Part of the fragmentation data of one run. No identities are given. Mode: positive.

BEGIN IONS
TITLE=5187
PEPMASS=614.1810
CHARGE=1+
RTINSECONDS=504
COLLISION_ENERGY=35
72.0565 18
112.8551 17
212.8819 20
222.9587 17
300.3135 21
358.8545 21
420.3444 19
496.1525 52
555.1677 76
614.1817 100
END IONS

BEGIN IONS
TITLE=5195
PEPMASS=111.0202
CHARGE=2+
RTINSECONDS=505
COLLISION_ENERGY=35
42.0337 28
43.0177 10
75.9351 9
88.5029 100
97.0092 9
97.5081 30
100.0108 47
115.9637 6
116.9616 44
134.9721 17
END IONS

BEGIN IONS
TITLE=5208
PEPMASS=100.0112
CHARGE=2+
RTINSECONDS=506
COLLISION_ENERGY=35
43.0177 39
44.0129 26
50.7259 20
55.0176 19
55.0540 40
56.0493 19
58.0285 31
72.0441 23
178.2858 100
178.2953 16
END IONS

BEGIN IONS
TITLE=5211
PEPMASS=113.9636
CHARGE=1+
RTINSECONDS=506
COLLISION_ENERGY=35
40.9871 7
41.0384 4
42.0337 13
44.0493 5
58.9975 7
62.0235 11
71.0288 100
80.0341 17
82.0135 9
100.0240 4
END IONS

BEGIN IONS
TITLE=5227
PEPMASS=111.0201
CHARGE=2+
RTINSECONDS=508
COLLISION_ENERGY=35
42.0337 19
43.0177 5
75.9351 9
79.4976 9
88.0040 6
88.5029 100
97.5082 8
100.0109 21
116.9616 47
134.9721 7
END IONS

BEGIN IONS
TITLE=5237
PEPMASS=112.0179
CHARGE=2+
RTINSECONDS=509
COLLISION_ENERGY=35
42.0337 26
75.9351 12
88.5029 100
89.0045 5
93.9456 5
97.5082 38
100.0109 54
116.9616 56
134.9721 24
157.9881 7
END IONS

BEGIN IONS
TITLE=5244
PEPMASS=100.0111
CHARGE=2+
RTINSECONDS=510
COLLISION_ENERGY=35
43.0177 100
44.0129 49
44.0494 30
55.0177 28
55.0540 76
56.0492 44
58.0285 58
58.0650 27
72.0441 40
82.0650 27
END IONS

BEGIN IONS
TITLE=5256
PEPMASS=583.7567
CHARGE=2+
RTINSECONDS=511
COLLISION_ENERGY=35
253.1336 3
269.1286 3
271.1078 2
279.1128 2
297.1236 100
298.1269 20
299.1392 8
565.2445 3
585.2609 4
END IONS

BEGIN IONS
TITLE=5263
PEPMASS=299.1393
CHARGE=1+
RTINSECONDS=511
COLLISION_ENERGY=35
67.0541 47
79.0540 35
81.0697 29
93.0695 52
95.0853 51
97.0646 31
107.0854 36
109.1008 31
121.1009 44
299.1390 100
END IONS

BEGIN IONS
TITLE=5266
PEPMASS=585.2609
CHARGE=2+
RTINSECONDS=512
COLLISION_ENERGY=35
178.2874 24
283.1371 4
297.1231 22
298.1263 24
299.1288 13
390.0707 4
392.9556 4
395.7934 3
446.9042 3
585.2604 100
END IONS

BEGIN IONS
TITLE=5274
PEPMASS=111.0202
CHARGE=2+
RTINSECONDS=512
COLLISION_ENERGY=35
42.0337 22
43.0177 5
75.9351 10
88.5029 100
97.0093 4
97.5082 16
100.0109 25
116.9616 47
134.9721 9
178.2892 6
END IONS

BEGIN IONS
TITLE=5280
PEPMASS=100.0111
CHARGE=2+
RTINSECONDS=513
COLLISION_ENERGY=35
43.0177 100
44.0129 26
55.0176 23
55.0540 56
56.0493 23
58.0285 45
58.0650 18
72.0442 25
83.0126 18
178.2867 24
END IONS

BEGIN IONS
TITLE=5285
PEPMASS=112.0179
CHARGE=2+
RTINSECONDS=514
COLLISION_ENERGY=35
42.0337 19
75.9351 10
79.4976 4
88.5029 100
89.0046 4
93.9457 3
97.5082 13
100.0109 22
116.9616 46
134.9721 8
END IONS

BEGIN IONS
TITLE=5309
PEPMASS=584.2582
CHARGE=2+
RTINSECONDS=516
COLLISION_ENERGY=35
253.1331 1
271.1071 1
279.1127 1
297.1234 33
298.1267 27
299.1388 2
300.1423 2
524.2380 1
566.2463 1
584.2574 100
END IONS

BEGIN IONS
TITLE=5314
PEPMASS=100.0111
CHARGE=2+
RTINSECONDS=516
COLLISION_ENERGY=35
43.0177 100
44.0129 82
55.0176 47
55.0540 91
56.0493 30
58.0285 75
58.0650 40
72.0441 51
77.0415 34
178.2862 30
END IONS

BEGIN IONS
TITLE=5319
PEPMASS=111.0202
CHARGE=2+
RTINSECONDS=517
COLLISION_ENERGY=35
42.0337 27
43.0177 6
75.9351 11
88.5029 100
97.0092 6
97.5081 31
100.0108 57
116.9616 51
134.9721 21
157.9880 7
END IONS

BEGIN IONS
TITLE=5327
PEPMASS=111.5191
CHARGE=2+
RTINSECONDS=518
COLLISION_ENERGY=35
42.0338 19
75.9352 9
79.4977 4
88.5031 100
89.0047 3
93.9459 4
97.5084 11
100.0110 26
116.9618 55
134.9724 8
END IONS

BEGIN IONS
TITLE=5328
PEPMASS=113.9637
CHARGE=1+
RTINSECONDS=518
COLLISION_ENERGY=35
40.9871 7
41.0384 4
42.0337 14
44.0493 5
58.9976 7
62.0236 11
71.0288 100
80.0341 16
82.0134 9
100.0240 4
END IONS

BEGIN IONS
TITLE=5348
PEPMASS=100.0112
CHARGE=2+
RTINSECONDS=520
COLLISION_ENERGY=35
42.0337 31
43.0176 100
44.0129 54
44.0493 35
55.0176 39
55.0540 79
58.0285 73
72.0806 36
178.2828 40
178.2925 80
END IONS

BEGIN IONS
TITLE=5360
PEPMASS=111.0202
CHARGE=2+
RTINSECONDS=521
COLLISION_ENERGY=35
42.0337 27
43.0177 6
75.9351 12
88.5029 100
97.0092 6
97.5082 36
100.0109 64
116.9616 53
134.9721 24
157.9880 7
END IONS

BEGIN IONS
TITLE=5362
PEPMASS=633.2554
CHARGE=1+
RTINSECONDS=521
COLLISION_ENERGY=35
66.0595 22
94.9793 22
110.0407 24
113.9413 23
153.1452 25
255.1125 25
299.1388 87
300.1418 100
301.1451 70
374.0372 24
END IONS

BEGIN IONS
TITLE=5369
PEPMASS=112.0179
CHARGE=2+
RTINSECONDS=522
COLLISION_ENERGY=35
42.0337 23
58.9324 4
75.9351 13
88.5029 100
89.0046 5
97.5081 26
100.0108 33
116.9616 60
134.9720 15
157.9879 4
END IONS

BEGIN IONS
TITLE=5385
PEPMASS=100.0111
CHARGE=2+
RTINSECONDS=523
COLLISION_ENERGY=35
43.0177 100
44.0129 38
44.0494 24
50.7257 16
55.0177 22
55.0540 58
58.0285 55
58.0650 15
72.0441 30
178.2864 27
END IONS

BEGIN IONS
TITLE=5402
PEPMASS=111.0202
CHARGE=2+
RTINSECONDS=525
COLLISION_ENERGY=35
42.0337 28
43.0177 6
75.9351 14
88.5029 100
93.9456 5
97.5081 38
100.0108 65
116.9616 56
134.9720 26
157.9880 9
END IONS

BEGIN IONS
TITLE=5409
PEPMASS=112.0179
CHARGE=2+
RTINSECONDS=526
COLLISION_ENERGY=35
42.0337 21
58.9324 3
75.9351 10
88.5029 100
89.0045 4
93.9456 3
97.5081 18
100.0108 28
116.9616 53
134.9721 10
END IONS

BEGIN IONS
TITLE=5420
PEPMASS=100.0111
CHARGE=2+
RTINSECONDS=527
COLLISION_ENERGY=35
43.0177 90
44.0129 62
55.0176 48
55.0540 100
56.0493 38
58.0285 65
72.0441 57
72.0805 39
82.0651 39
178.2919 36
END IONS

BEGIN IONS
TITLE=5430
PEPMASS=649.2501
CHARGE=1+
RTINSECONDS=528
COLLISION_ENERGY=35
184.0731 3
255.1129 3
271.1439 3
282.1359 2
283.1076 3
299.1388 100
300.1459 4
326.1258 8
428.1576 7
649.2489 5
END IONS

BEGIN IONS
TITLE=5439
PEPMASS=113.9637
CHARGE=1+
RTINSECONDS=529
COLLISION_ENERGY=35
40.9871 10
41.0384 4
42.0337 16
58.9976 7
62.0235 5
68.0492 4
71.0288 100
80.0341 29
82.0135 9
100.0239 4
END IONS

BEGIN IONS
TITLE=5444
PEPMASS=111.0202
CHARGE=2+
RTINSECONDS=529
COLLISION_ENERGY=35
42.0337 31
43.0177 4
75.9351 13
88.5029 100
97.0092 6
97.5081 38
100.0108 68
116.9616 63
134.9721 32
157.9880 10
END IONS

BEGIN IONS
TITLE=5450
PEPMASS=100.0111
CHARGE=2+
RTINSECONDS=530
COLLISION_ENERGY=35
42.0336 22
43.0177 100
44.0129 32
55.0177 23
55.0540 55
56.0493 17
58.0285 31
58.0650 18
72.0441 24
72.0806 19
END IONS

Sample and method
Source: Homo sapiens
Mass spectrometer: Thermo Orbitrap Fusion Lumos Tribrid
Study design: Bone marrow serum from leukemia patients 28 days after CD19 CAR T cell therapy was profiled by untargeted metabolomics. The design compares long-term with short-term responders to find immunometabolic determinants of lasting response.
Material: bone marrow serum
Time: day 28 after CAR T infusion
Method: reversed-phase positive
Treatment: CD19 CAR T cell therapy
Clinical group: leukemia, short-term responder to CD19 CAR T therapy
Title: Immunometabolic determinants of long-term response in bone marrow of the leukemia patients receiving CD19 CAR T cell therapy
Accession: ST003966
